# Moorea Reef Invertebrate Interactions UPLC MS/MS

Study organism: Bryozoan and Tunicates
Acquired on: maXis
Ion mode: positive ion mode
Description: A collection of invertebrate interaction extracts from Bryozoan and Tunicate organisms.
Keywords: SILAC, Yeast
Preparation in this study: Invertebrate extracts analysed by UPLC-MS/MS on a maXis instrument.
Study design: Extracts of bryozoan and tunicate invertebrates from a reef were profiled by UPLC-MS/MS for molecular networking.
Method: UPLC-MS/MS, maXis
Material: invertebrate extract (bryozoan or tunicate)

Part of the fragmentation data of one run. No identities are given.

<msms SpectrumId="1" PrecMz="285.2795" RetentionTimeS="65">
<mz>98.9721 105.9532 156.9667 156.9842 161.9597 165.8966 167.0257 168.9384 173.0921 176.8967 178.9342 193.9910 198.0174 198.9253 200.8966 209.9528 221.9350 224.8900 227.8947 234.9443 244.9383 246.8884 246.9220 253.9409 276.9529</mz>
<intensity>0.22 0.39 0.17 0.17 0.42 0.52 0.41 0.40 0.22 0.53 0.38 0.38 0.47 0.38 0.36 0.50 0.69 0.40 0.34 1.00 0.26 0.22 0.52 0.52 0.36</intensity>
</msms>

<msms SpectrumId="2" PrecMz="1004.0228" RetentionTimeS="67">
<mz>456.8160 507.9252 785.6933 851.3297 869.8842 891.8731 906.7247 921.5360 928.3472 931.0519 934.7820 943.3027 943.9895 944.1031 944.9797</mz>
<intensity>0.16 0.08 0.16 0.13 0.04 0.11 0.09 0.10 0.10 0.05 0.04 0.09 1.00 0.04 0.22</intensity>
</msms>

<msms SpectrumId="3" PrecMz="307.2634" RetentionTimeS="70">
<mz>130.9962 132.9360 139.1529 156.9494 160.9009 170.9792 174.9894 177.0000 178.0388 182.9796 193.0836 198.9338 202.9458 205.8662 221.8614 227.8895 230.9254 234.9521 245.9106 247.8795 254.9118 254.9595 262.7449 263.9019 264.8932 264.9418 272.8902 272.9690 278.9427 290.9007</mz>
<intensity>0.75 0.42 0.30 0.36 0.30 0.50 0.46 0.39 0.31 0.42 0.45 0.17 0.37 0.28 0.39 0.49 0.23 0.39 0.50 0.14 0.37 0.37 0.16 1.00 0.37 0.28 0.47 0.36 0.28 0.46</intensity>
</msms>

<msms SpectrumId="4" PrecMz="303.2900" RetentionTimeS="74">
<mz>151.9023 152.9607 163.0194 170.0596 182.9875 188.9983 191.8858 209.8749 212.9200 212.9548 223.9366 225.0481 226.9138 226.9408 227.8812 231.9449 237.8773 241.9219 243.9276 245.8075 245.8912 248.9796 249.9440 255.9002 257.0628 257.9661 262.9123 263.9076 264.9027 265.8974 269.9212 276.0565</mz>
<intensity>0.38 0.33 0.11 0.47 0.33 0.30 0.49 0.28 0.43 0.37 0.55 0.28 0.31 0.28 0.48 0.34 0.27 0.54 0.14 0.34 0.35 0.14 0.38 0.42 0.38 0.37 0.34 1.00 0.28 0.16 0.33 0.17</intensity>
</msms>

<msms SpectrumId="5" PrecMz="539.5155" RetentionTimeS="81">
<mz>150.9651 327.7945 350.8698 364.9496 365.0446 392.8947 395.4734 412.9673 415.8705 418.3890 430.8524 442.4980 446.1203 451.1842 451.4843 451.8393 464.8753 465.3452 466.8743 467.6866 477.8059 480.9827 481.2030 485.4007 487.8182 491.1802 495.5140 497.1935 498.4884 498.9906 503.4709 507.4987 508.0133 509.9988 516.5009 528.4530</mz>
<intensity>0.40 0.31 0.26 0.29 0.39 0.26 0.68 0.28 0.41 0.41 0.26 0.30 0.38 0.33 0.52 0.26 0.77 0.45 0.27 0.40 0.32 0.31 0.31 0.39 0.36 0.45 0.39 0.30 1.00 0.46 0.30 0.45 0.45 0.26 0.35 0.31</intensity>
</msms>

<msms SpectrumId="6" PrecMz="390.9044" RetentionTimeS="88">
<mz>90.9840 149.0195 236.9394 241.0720 246.0633 258.9446 269.9083 284.8801 308.9095 311.1613 311.8740 320.9094 323.2474 323.8342 324.8622 325.2531 327.2254 328.9546 330.2980 331.8831 333.8645 338.8729 342.2424 344.2728 346.9017 347.1833 347.2649 348.4070 354.8782 355.8945 361.3863 370.8816 372.8530 372.8991 374.8528 389.2403</mz>
<intensity>0.53 1.00 0.36 0.48 0.15 0.58 0.76 0.21 0.65 0.39 0.44 0.25 0.56 0.47 0.42 0.24 0.33 0.48 0.30 0.17 0.36 0.41 0.32 0.44 0.36 0.26 0.43 0.50 0.43 0.33 0.32 0.39 0.25 0.30 0.34 0.31</intensity>
</msms>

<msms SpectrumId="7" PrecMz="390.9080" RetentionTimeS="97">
<mz>149.0261 247.0847 252.9057 287.0598 292.9192 299.8944 300.9010 312.3520 314.9693 329.1749 330.1716 330.8767 337.8706 347.1835 352.8470 352.9291 354.8846 359.3815 370.8703 372.8954 373.8755 375.8857 387.2692 387.8839 388.8952 389.2562</mz>
<intensity>1.00 0.48 0.46 0.33 0.45 0.15 0.43 0.55 0.42 0.43 0.18 0.70 0.29 0.38 0.37 0.17 0.32 0.34 0.26 0.57 0.43 0.32 0.35 0.60 0.35 0.54</intensity>
</msms>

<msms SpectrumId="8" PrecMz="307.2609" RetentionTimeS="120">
<mz>135.0079 142.0133 152.9668 155.0539 203.9102 209.8808 209.9615 212.9114 227.8887 230.9236 233.8999 234.9565 237.8772 241.1060 245.8887 245.9167 248.9389 254.9752 258.1227 259.0503 262.9092 263.9013 265.9006 276.9066 283.9007 291.0532</mz>
<intensity>0.47 0.57 0.66 0.30 0.66 0.41 0.55 0.40 0.11 0.59 0.46 0.49 0.48 0.32 0.35 0.43 0.51 0.54 0.39 0.33 0.34 1.00 0.42 0.26 0.35 0.26</intensity>
</msms>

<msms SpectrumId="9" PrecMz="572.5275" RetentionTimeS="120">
<mz>131.0007 303.2134 322.1398 378.8684 392.8667 410.8637 414.3423 431.8515 470.0073 471.1939 474.9099 476.8537 484.8394 489.3608 501.3527 517.0203 523.2802 523.7853 526.5110 557.1430</mz>
<intensity>0.44 0.32 0.37 0.46 0.23 0.40 0.24 0.43 0.38 0.33 0.38 0.23 0.22 0.28 0.51 0.27 0.29 0.25 1.00 0.28</intensity>
</msms>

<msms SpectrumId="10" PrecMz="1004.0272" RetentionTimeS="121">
<mz>716.6544 725.6597 857.6549 910.5793 930.5781 943.9904 944.0994 944.9852 963.9762</mz>
<intensity>0.09 0.23 0.16 0.05 0.15 1.00 0.20 0.42 0.11</intensity>
</msms>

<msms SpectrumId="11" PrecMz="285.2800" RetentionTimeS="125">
<mz>98.9939 109.1107 121.1034 131.0001 136.1171 156.9667 178.9953 179.0139 181.9371 194.9062 198.9365 200.8740 200.9304 201.0714 204.9453 206.9204 208.9136 211.9025 213.0651 216.9410 218.8906 226.9228 227.8856 230.9192 236.8872 241.0596 246.8945 247.8855 256.9384 262.1776 263.0317 263.9039 269.9099 270.9286 282.9128</mz>
<intensity>0.32 0.37 0.25 0.42 0.31 0.24 0.22 0.46 0.28 0.41 0.48 0.38 0.34 0.27 0.38 0.46 0.35 0.52 0.37 0.19 0.28 0.27 0.32 0.37 0.40 0.30 0.64 0.28 0.54 0.07 0.42 0.26 1.00 0.35 0.22</intensity>
</msms>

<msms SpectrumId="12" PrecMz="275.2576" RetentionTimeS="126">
<mz>97.0641 116.9341 134.9408 134.9939 145.0202 147.0729 158.9364 170.9606 172.9665 185.0516 186.9368 194.9451 195.9043 198.9252 204.9168 206.9776 208.0578 212.9200 213.0680 218.9494 220.8902 229.0762 230.9312 233.9271 233.9667 234.9514 235.9606 236.9485 253.9662 272.9096</mz>
<intensity>0.23 0.48 0.45 0.51 0.57 0.43 0.38 0.29 0.24 0.41 0.65 0.35 0.36 0.37 0.37 0.35 0.35 0.30 0.37 0.44 0.58 0.28 0.33 0.45 0.23 0.69 1.00 0.35 0.32 0.15</intensity>
</msms>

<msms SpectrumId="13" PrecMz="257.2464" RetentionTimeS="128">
<mz>102.8863 116.8729 124.0719 131.0006 140.9581 142.0275 152.9508 167.9133 174.9867 176.9522 184.9136 185.9238 186.9395 187.9279 196.9162 198.9236 199.0010 199.9223 200.9190 207.8885 208.1639 212.1023 213.9224 216.9251 218.9317 230.9282 234.9352 234.9498 235.9331 236.9478 238.9417 241.1089 248.9357 253.9471 254.8830 254.9497</mz>
<intensity>0.40 0.25 0.40 0.58 0.36 0.44 0.47 0.51 0.58 0.35 0.51 0.35 0.42 0.41 0.41 0.90 0.56 0.55 0.36 0.16 0.18 0.33 0.42 1.00 0.33 0.52 0.47 0.38 0.57 0.31 0.33 0.30 0.36 0.43 0.27 0.22</intensity>
</msms>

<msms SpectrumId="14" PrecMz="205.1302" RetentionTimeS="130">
<mz>80.9114 97.9911 104.9576 106.9649 116.9310 120.9503 138.9644 154.9845 156.9751 158.9690 166.9614 174.9804 176.9786 184.9663 194.9034 201.9297</mz>
<intensity>0.13 0.38 0.56 0.46 0.09 0.32 0.69 0.46 0.61 0.38 0.80 1.00 0.41 0.44 0.38 0.28</intensity>
</msms>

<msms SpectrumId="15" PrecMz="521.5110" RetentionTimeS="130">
<mz>357.8520 358.0119 382.0455 388.8792 395.4807 395.9911 397.2626 399.1280 403.8905 406.8780 407.8093 408.8020 411.4120 424.4783 426.8481 427.8143 433.6636 439.8445 441.5105 446.8509 447.8395 451.4839 462.2006 476.9838 480.8402 480.9798 486.9656 487.7735 488.4854 498.4974 500.1863 502.8767 505.1987 507.5057 508.4988 510.0564</mz>
<intensity>0.26 0.04 0.30 0.28 0.33 0.26 0.17 0.09 0.35 0.32 0.29 0.46 0.35 0.50 0.23 0.20 0.04 0.24 0.40 0.29 0.13 1.00 0.34 0.27 0.35 0.38 0.34 0.17 0.29 0.71 0.32 0.31 0.26 0.66 0.29 0.12</intensity>
</msms>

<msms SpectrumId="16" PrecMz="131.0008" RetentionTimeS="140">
<mz>116.9288</mz>
<intensity>1.00</intensity>
</msms>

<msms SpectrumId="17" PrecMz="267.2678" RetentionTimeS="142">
<mz>116.9310 119.0026 152.9527 167.0256 173.9304 199.0234 206.9919 212.9141 216.9412 218.8993 218.9552 220.8990 230.8919 234.9396 235.9483 236.9515 237.9291 252.9465</mz>
<intensity>0.41 0.55 0.72 0.46 0.61 0.51 0.47 0.43 1.00 0.41 0.46 0.44 0.17 0.96 0.34 0.14 0.56 0.38</intensity>
</msms>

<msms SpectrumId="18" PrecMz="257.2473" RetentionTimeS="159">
<mz>101.9543 117.9310 118.9635 124.0142 133.9743 136.0497 138.9627 140.9297 149.0100 153.1131 158.9288 174.9812 182.9121 183.9060 188.0314 194.9116 195.8958 198.9160 200.9276 210.9191 214.9971 216.9340 217.9261 217.9968 218.8934 218.9330 220.9403 227.7774 229.9860 234.9486 236.9458 241.9465 248.9355 252.9496 254.9111 254.9464</mz>
<intensity>0.23 0.30 0.28 0.25 0.31 0.32 0.24 0.21 0.25 0.26 0.26 0.21 0.26 0.25 0.28 0.34 0.28 1.00 0.23 0.33 0.25 0.33 0.25 0.22 0.25 0.38 0.31 0.31 0.31 0.70 0.46 0.33 0.28 0.40 0.30 0.28</intensity>
</msms>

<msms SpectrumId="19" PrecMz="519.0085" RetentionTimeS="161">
<mz>150.9673 288.9360 317.8345 343.8334 390.9015 395.4865 404.4958 407.8050 410.8714 417.3879 424.4695 431.8345 433.9823 440.2114 442.4889 442.8569 442.9909 451.4946 451.7749 460.5000 460.8031 472.8830 480.4835 493.2177 498.4791 498.5193 498.9502 498.9946 499.5012 502.7961 507.4566 507.4892 508.0098 508.0411 509.4969 517.3409</mz>
<intensity>0.36 0.69 0.37 0.35 0.33 0.93 0.64 0.32 0.33 0.55 0.61 0.51 0.39 0.45 0.52 0.53 0.38 0.56 0.36 0.46 0.39 0.50 1.00 0.36 0.66 0.50 0.47 0.37 0.58 0.34 0.44 0.33 0.43 0.63 0.42 0.42</intensity>
</msms>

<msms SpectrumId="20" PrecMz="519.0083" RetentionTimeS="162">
<mz>297.8961 348.9381 354.9043 368.9570 372.3727 386.9985 393.9037 394.8280 405.2064 406.8897 413.2696 424.4842 425.8335 432.9802 438.8395 441.4851 442.4970 442.8862 442.9825 447.8392 451.0016 451.4851 452.8282 468.8260 480.4890 489.4835 490.0201 498.0442 498.4906 498.6583 498.9946 499.1634 500.8579 507.4993 508.0008 510.0021</mz>
<intensity>0.33 0.31 0.58 0.34 0.44 0.27 0.45 0.28 0.27 0.43 0.33 0.34 0.37 0.42 0.27 0.27 0.35 0.41 0.31 0.47 0.55 1.00 0.30 0.34 0.41 0.46 0.50 0.41 0.88 0.44 0.43 0.30 0.39 0.90 0.37 0.41</intensity>
</msms>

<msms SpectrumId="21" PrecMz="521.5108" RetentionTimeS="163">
<mz>136.0566 215.1050 295.2039 323.7264 338.8689 360.3733 377.1549 389.8719 390.0604 395.4742 407.3713 409.2241 414.9696 424.4725 426.8396 433.4809 442.4884 442.7942 442.9239 442.9825 449.0522 451.4865 452.0015 457.8064 462.9318 476.0456 480.4868 489.4879 489.5231 497.1036 498.4937 499.0022 501.1963 507.4992 507.9963 510.0021</mz>
<intensity>0.37 0.36 0.40 0.54 0.29 0.43 0.36 0.33 0.39 1.00 0.40 0.47 0.53 0.83 0.35 0.53 0.50 0.32 0.33 0.36 0.44 1.00 0.86 0.59 0.47 0.32 0.49 0.71 0.36 0.36 0.65 0.33 0.35 0.98 0.50 0.47</intensity>
</msms>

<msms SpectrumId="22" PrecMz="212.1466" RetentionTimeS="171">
<mz>58.0088 97.9576 106.9606 111.0303 115.9665 124.0894 124.9707 125.9874 126.9685 133.9776 134.9568 134.9799 138.9673 141.0240 142.9858 145.9965 149.8987 154.9520 156.9739 157.0213 157.0387 158.9287 158.9663 168.9718 172.9741 173.9288 174.9732 176.9863 183.9113 184.9740 186.9365 186.9637 188.9734 190.9114 194.9095 201.9225</mz>
<intensity>0.26 0.25 0.22 0.30 0.23 0.25 0.17 0.26 0.33 1.00 0.24 0.26 0.24 0.31 0.44 0.16 0.24 0.19 0.19 0.27 0.28 0.21 0.25 0.28 0.40 0.38 0.29 0.29 0.26 0.27 0.30 0.26 0.22 0.31 0.36 0.22</intensity>
</msms>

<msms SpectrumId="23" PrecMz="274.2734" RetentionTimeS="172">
<mz>91.0711 106.0861 124.0074 131.0072 134.9452 139.0728 156.9764 159.0816 166.9380 168.0783 170.9397 170.9605 176.9360 180.9510 182.9092 185.0134 187.9249 198.9277 200.9498 214.9182 215.0815 216.9366 218.8961 222.9432 222.9966 223.9183 230.9278 234.9503 235.9388 237.9349 238.9085 238.9300 242.9218 248.9541 252.9525 252.9746</mz>
<intensity>0.33 0.31 0.28 0.36 0.21 0.27 0.18 0.31 0.33 0.20 0.24 0.32 0.34 0.35 0.23 0.39 0.28 1.00 0.30 0.26 0.09 0.55 0.23 0.20 0.07 0.32 0.22 0.31 0.21 0.39 0.28 0.27 0.41 0.12 0.28 0.10</intensity>
</msms>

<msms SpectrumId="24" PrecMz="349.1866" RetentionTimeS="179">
<mz>120.0768 135.1186 184.0139 199.8322 215.0554 219.0669 227.9274 228.0866 230.9733 232.9787 235.9298 239.0747 250.9447 251.1089 256.8999 267.8564 268.9154 272.9225 278.8458 279.0949 280.9088 284.2992 289.9138 291.9051 298.8923 302.9706 310.3194 315.8305 319.2259 325.0840 329.8807 349.1818</mz>
<intensity>0.19 0.24 0.08 0.08 0.15 0.24 0.23 0.19 0.05 0.15 0.26 0.06 0.15 0.26 0.09 0.23 0.29 0.20 0.16 0.14 0.21 0.18 0.05 0.25 0.22 0.17 0.07 0.21 0.08 0.17 0.26 1.00</intensity>
</msms>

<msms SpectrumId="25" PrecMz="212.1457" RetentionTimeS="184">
<mz>102.0811 102.8804 107.9030 107.9630 111.9631 116.9337 118.9724 121.1014 124.9707 125.9846 130.0623 131.0008 133.9795 134.9040 134.9456 134.9826 143.0749 148.9484 156.9602 156.9968 158.0432 161.9599 172.9668 184.9680 186.9615 193.9663 194.9092 200.9561 203.9360</mz>
<intensity>0.23 0.20 0.29 0.25 0.25 0.28 0.17 0.26 0.79 0.20 0.23 0.12 1.00 0.27 0.25 0.33 0.08 0.23 0.32 0.21 0.10 0.54 0.35 0.22 0.16 0.28 0.18 0.26 0.26</intensity>
</msms>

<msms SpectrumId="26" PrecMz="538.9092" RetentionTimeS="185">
<mz>150.9734 265.3110 272.9691 292.9703 314.9481 338.9134 345.3182 368.4521 375.3384 383.4039 385.4669 386.4672 386.8896 390.3518 392.8433 394.8326 395.4832 410.8583 420.8783 424.4738 428.8109 428.8482 430.7613 431.8518 442.4978 443.4941 444.8313 446.8700 448.8970 451.4924 453.6673 478.8670 480.4784 491.1535 500.3247 509.8817</mz>
<intensity>0.70 0.58 0.54 0.52 0.45 0.49 0.67 0.57 0.41 0.66 0.61 0.49 0.48 0.69 0.69 0.59 1.00 0.51 0.46 0.46 0.58 0.51 0.59 0.49 0.70 0.47 0.41 0.70 0.67 0.60 0.42 0.49 0.66 0.45 0.57 0.51</intensity>
</msms>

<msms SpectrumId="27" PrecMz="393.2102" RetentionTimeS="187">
<mz>111.0242 120.0791 149.0206 150.0280 172.9614 191.8721 197.0475 217.9530 222.9377 248.9954 255.1468 258.9350 262.9189 267.1607 286.9012 290.9209 290.9446 298.0852 302.9295 303.8337 309.1508 313.2021 318.8604 321.1019 329.1386 332.2166 333.8499 346.8661 354.8853 355.9020 372.8922 372.9260 375.1609 386.8894 391.1851 393.2099</mz>
<intensity>0.25 0.21 0.27 0.22 0.24 0.20 0.21 0.21 0.22 0.19 0.23 0.31 0.29 0.22 0.19 0.21 0.17 0.19 0.21 0.24 0.29 0.22 0.24 0.19 0.25 0.25 0.22 0.24 0.48 0.32 0.21 0.22 0.19 0.21 0.24 1.00</intensity>
</msms>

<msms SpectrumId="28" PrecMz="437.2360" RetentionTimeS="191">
<mz>109.0981 122.9491 185.0274 218.8613 237.1293 295.2010 300.8940 320.2685 320.8704 324.3392 331.8543 332.2312 332.8260 332.9494 335.8518 337.8596 338.9060 344.2582 347.1686 347.8879 349.3809 350.8621 352.8618 353.1421 361.0575 367.8695 368.8849 370.8128 378.8685 394.8484 400.8507 405.1630 410.1828 414.8973 435.2103 437.2395</mz>
<intensity>0.13 0.19 0.11 0.14 0.16 0.15 0.13 0.13 0.24 0.20 0.05 0.17 0.10 0.12 0.12 0.13 0.15 0.17 0.10 0.16 0.17 0.15 0.11 0.12 0.17 0.21 0.14 0.16 0.12 0.11 0.12 0.08 0.15 0.09 0.11 1.00</intensity>
</msms>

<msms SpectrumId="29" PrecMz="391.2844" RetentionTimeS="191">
<mz>126.9822 149.0251 150.0281 154.9796 203.1017 225.8995 229.1245 233.0490 238.9214 238.9552 254.9531 258.8551 263.1061 273.1070 276.8935 304.1563 304.9651 308.6754 315.1422 317.8456 325.6587 326.8946 327.0096 332.8841 333.0365 336.0195 346.9055 351.1826 354.2568 354.8898 356.8822 366.9050 374.1909 388.2718 388.8834 389.2365</mz>
<intensity>0.28 1.00 0.35 0.45 0.42 0.20 0.35 0.21 0.45 0.54 0.39 0.36 0.41 0.42 0.26 0.40 0.50 0.39 0.21 0.22 0.42 0.38 0.46 0.38 0.44 0.26 0.26 0.22 0.42 0.39 0.37 0.33 0.22 0.31 0.39 0.28</intensity>
</msms>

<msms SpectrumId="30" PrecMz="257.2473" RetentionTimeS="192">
<mz>111.0809 131.0022 134.9594 135.0310 135.0819 135.9432 141.8546 145.0060 160.9943 168.0865 169.0191 176.9841 177.9194 179.9921 181.0342 183.9104 186.1410 198.9226 199.9141 200.9447 216.0048 216.9358 217.9237 218.9399 218.9467 218.9564 227.7837 230.9345 232.9640 234.9405 235.9302 236.9559 245.1034 248.9422 252.9472 254.9610</mz>
<intensity>0.40 0.29 0.32 0.24 0.14 0.41 0.21 0.18 0.34 0.17 0.44 0.20 0.20 0.42 0.29 0.30 0.39 0.45 0.29 0.41 0.28 0.33 0.27 0.36 0.25 0.36 0.34 0.27 0.20 0.69 0.28 0.73 0.38 0.36 0.37 1.00</intensity>
</msms>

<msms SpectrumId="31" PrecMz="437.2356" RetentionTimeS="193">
<mz>128.0770 213.7687 225.1112 233.0766 240.9859 253.9254 261.7981 277.0659 281.8447 313.8797 314.8636 317.2079 323.8203 327.0855 331.2049 338.7159 340.2221 348.8498 349.6787 356.8934 367.3245 368.1026 368.8835 369.8830 370.9203 374.0873 374.8918 378.8624 380.3763 380.8847 391.8862 398.8665 407.8341 410.8401 428.2348 437.2354</mz>
<intensity>0.06 0.05 0.06 0.06 0.07 0.05 0.06 0.06 0.06 0.05 0.05 0.06 0.08 0.07 0.06 0.05 0.06 0.06 0.06 0.06 0.06 0.08 0.08 0.06 0.05 0.06 0.05 0.08 0.08 0.06 0.05 0.06 0.05 0.06 0.05 1.00</intensity>
</msms>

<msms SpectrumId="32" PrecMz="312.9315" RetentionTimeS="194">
<mz>110.1084 117.9961 165.0167 175.0842 188.9767 197.0338 212.0014 212.1259 214.9189 216.9180 220.9025 232.9294 237.1602 243.0342 246.9068 246.9380 248.0144 252.9027 255.0963 256.9006 258.9034 261.0456 268.0070 268.8933 271.9154 276.9040 277.9063 278.8931 285.1021 288.9265 290.8907 294.9124 295.1910 295.9227 296.2033 312.9283</mz>
<intensity>0.18 0.19 0.18 0.21 0.23 0.28 0.19 0.22 0.23 0.25 0.30 0.17 0.18 0.18 0.25 0.19 0.26 0.16 0.26 0.24 0.37 0.24 0.21 0.18 0.22 0.29 0.31 0.23 0.20 0.18 0.23 1.00 0.20 0.29 0.17 0.54</intensity>
</msms>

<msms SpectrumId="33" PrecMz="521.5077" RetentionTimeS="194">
<mz>248.1365 252.9059 284.0619 348.9909 388.8367 395.4851 395.9822 410.8763 414.0124 419.3946 421.4541 431.1662 433.4614 433.4938 442.4791 443.4860 451.2645 451.4905 451.9892 453.4812 455.0031 455.8180 462.3938 466.9084 480.4827 480.7669 480.9806 484.8645 492.8037 498.4942 503.2969 507.4964 508.0007 508.9887 516.4965 517.5280</mz>
<intensity>0.36 0.36 0.34 0.50 0.42 0.33 0.33 0.33 0.36 0.34 0.35 0.33 0.36 0.45 0.42 0.34 0.36 1.00 0.35 0.48 0.41 0.42 0.40 0.34 0.36 0.42 0.40 0.34 0.33 0.60 0.31 0.88 0.39 0.36 0.50 0.33</intensity>
</msms>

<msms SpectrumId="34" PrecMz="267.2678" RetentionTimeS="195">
<mz>68.9140 116.9398 131.0004 132.8994 134.9410 137.9917 152.9782 162.9359 194.9065 198.9311 216.1394 216.9414 217.9386 226.0761 232.8519 234.8228 234.9447 236.9503 238.8878 246.9286 252.9501 254.9120 265.0683</mz>
<intensity>0.42 0.25 1.00 0.40 0.38 0.49 0.27 0.30 0.55 0.54 0.54 0.38 0.22 0.35 0.37 0.42 0.52 0.43 0.37 0.33 0.24 0.38 0.32</intensity>
</msms>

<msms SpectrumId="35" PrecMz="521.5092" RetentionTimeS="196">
<mz>133.0874 150.9616 233.8240 386.0412 386.8505 389.4446 395.3703 395.4873 404.8469 410.8398 410.8721 411.8079 422.3812 424.4710 425.0301 434.8619 438.8445 442.4861 443.4900 444.1604 451.4919 452.4993 453.0194 479.8250 480.1606 480.4784 480.5791 482.0016 488.9828 489.9773 495.8237 498.4897 499.4976 503.3055 508.0021 516.5685</mz>
<intensity>0.48 0.48 0.59 0.44 0.46 0.37 0.49 0.85 0.51 0.36 0.43 0.46 0.38 0.48 0.44 0.38 0.36 0.99 0.46 0.37 1.00 0.68 0.47 0.53 0.42 0.53 0.50 0.41 0.47 0.52 0.37 0.54 0.44 0.39 0.45 0.44</intensity>
</msms>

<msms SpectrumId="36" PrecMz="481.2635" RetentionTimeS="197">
<mz>155.0688 199.0152 227.0100 231.1522 259.7776 276.0172 280.0999 282.9666 285.1355 302.8501 324.1494 327.8843 328.9116 329.8790 332.2277 338.8622 338.8951 338.9244 348.7158 349.1765 349.4144 367.3815 370.8780 372.9493 387.8605 388.8757 397.8737 404.8629 406.8624 432.2321 433.9085 450.1495 478.6930 478.8061 479.3242 481.2617</mz>
<intensity>0.06 0.07 0.06 0.07 0.03 0.09 0.05 0.03 0.11 0.08 0.07 0.10 0.06 0.05 0.05 0.07 0.08 0.07 0.09 0.05 0.03 0.06 0.12 0.06 0.09 0.08 0.09 0.06 0.05 0.05 0.08 0.06 0.09 0.03 0.03 1.00</intensity>
</msms>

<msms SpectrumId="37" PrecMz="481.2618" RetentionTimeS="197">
<mz>166.9563 168.9695 217.8619 230.9555 274.2157 284.9170 295.2083 300.9077 301.0457 307.1362 308.9339 313.1996 320.1153 331.2059 337.1688 339.2574 340.9814 342.8166 342.8498 342.9013 347.7914 349.9163 358.9177 361.7304 366.0823 368.8810 392.8509 403.7867 412.0135 414.3989 416.7222 444.6800 446.2542 474.3898 476.9014 481.2602</mz>
<intensity>0.03 0.03 0.04 0.02 0.02 0.04 0.04 0.03 0.04 0.03 0.04 0.03 0.02 0.04 0.02 0.02 0.02 0.04 0.04 0.03 0.01 0.03 0.03 0.03 0.04 0.03 0.02 0.02 0.01 0.02 0.02 0.02 0.01 0.03 0.02 1.00</intensity>
</msms>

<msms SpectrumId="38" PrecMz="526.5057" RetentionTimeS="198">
<mz>107.0390 131.0022 134.9917 209.8029 288.8687 336.9351 370.2536 376.9042 400.4604 402.8361 402.9159 413.2638 414.7958 418.1844 420.8412 424.4818 431.8225 442.4682 451.4921 452.7820 458.7990 462.1537 468.9859 469.8176 472.9051 479.8160 483.2115 486.2199 487.1237 490.8799 494.8451</mz>
<intensity>0.24 0.79 0.55 0.48 0.50 0.39 0.71 0.50 1.00 0.85 0.68 0.55 0.15 0.45 0.35 0.68 0.53 0.18 0.64 0.36 0.61 0.23 0.58 0.61 0.50 0.95 0.45 0.39 0.48 0.64 0.35</intensity>
</msms>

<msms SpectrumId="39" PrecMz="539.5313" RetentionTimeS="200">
<mz>127.0606 288.3145 340.4013 346.9164 359.0193 395.4873 401.9821 418.3640 424.4655 427.1892 433.4796 435.3386 442.4864 446.3675 446.8583 447.8731 448.8544 449.9212 451.5002 458.3091 464.9241 465.8987 478.8491 480.4828 480.9536 480.9868 485.4919 489.9812 498.4927 498.9930 500.4759 507.4957 507.9966 510.0070 519.1433 528.0270</mz>
<intensity>0.24 0.25 0.21 0.22 0.19 0.21 0.19 0.23 0.25 0.21 0.25 0.21 0.28 0.22 0.39 0.19 0.21 0.19 0.24 0.23 0.18 0.21 0.19 0.39 0.20 0.23 0.30 0.18 1.00 0.24 0.20 1.00 0.21 0.22 0.26 0.25</intensity>
</msms>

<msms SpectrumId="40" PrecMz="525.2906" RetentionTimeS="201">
<mz>159.1396 213.1523 234.0885 248.9295 266.9429 274.8913 307.1327 312.9638 339.9868 343.1850 352.8990 353.0597 358.8461 367.8464 370.8969 372.9067 394.8719 399.3109 402.9119 413.8687 420.8494 428.8540 448.8546 454.1925 454.9685 462.9750 467.9182 472.2738 478.7840 504.8777 510.8519 511.1846 522.6115 523.2665 523.3232 525.2872</mz>
<intensity>0.09 0.09 0.07 0.08 0.09 0.13 0.09 0.12 0.12 0.09 0.07 0.09 0.08 0.08 0.07 0.08 0.08 0.08 0.07 0.07 0.07 0.09 0.09 0.11 0.12 0.07 0.09 0.08 0.09 0.10 0.07 0.07 0.09 0.09 0.09 1.00</intensity>
</msms>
